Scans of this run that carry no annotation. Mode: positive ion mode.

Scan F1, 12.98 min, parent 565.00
> 40 %:
295.2261 277.2158 121.1012 111.0440 109.1012 107.0854 101.0598 95.0855 81.0702
10–40 %:
119.0854

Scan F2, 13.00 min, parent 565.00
> 40 %:
295.2267 277.2163 111.0441 95.0859 81.0700
10–40 %:
133.1012 109.1008 107.0855 101.0596 93.0698

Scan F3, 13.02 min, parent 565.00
> 40 %:
295.2262 277.2166 111.0445 95.0859 93.0700 81.0703
10–40 %:
133.1013 121.1013 109.1015 107.0855

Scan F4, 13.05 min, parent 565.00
> 40 %:
295.2283 277.2175 95.0863
10–40 %:
121.1021 119.0863 111.0445 109.1018 107.0859 93.0708 81.0707

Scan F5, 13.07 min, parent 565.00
> 40 %:
295.2294 277.2180 95.0865
10–40 %:
353.2320 351.2557 121.1021 111.0449 109.1022 107.0868 81.0706

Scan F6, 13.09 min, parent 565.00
> 40 %:
295.2287 277.2179 111.0447 109.1023 95.0864 81.0704
10–40 %:
121.1021 119.0863 107.0862 93.0706

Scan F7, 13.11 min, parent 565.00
> 40 %:
295.2280 277.2176 121.1017 111.0445 109.1019 95.0859 81.0708
10–40 %:
133.1021 107.0863 93.0706

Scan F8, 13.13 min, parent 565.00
> 40 %:
295.2277 277.2172 121.1018 111.0444 109.1015 95.0859 93.0707 81.0705
10–40 %:
133.1015 119.0864

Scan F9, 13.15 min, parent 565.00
> 40 %:
295.2274 277.2171 133.1019 121.1021 111.0439 109.1018 95.0862 93.0706 81.0704
10–40 %:
107.0858

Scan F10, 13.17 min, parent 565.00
> 40 %:
295.2284 277.2179 121.1016 111.0447 109.1019 95.0863 93.0706 81.0704
10–40 %:
291.1959 119.0860

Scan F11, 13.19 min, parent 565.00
> 40 %:
295.2265 277.2158 133.1006 121.1010 111.0441 109.1012 107.0857 95.0859 93.0703 81.0702

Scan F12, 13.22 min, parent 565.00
> 40 %:
295.2281 277.2169 133.1014 121.1014 111.0446 109.1015 95.0861 93.0701 81.0705
10–40 %:
107.0856

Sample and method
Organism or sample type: Actinobacteria
MS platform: Xevo G2 Q-Tof
Study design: Marine actinobacteria isolate A07A1 was obtained from marine biota and examined for antibiofilm activity.
Run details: method: Xevo G2 Q-Tof
Study: A07A1 Actinobacteria as Antibiofilm
Keywords: Phosphorylation
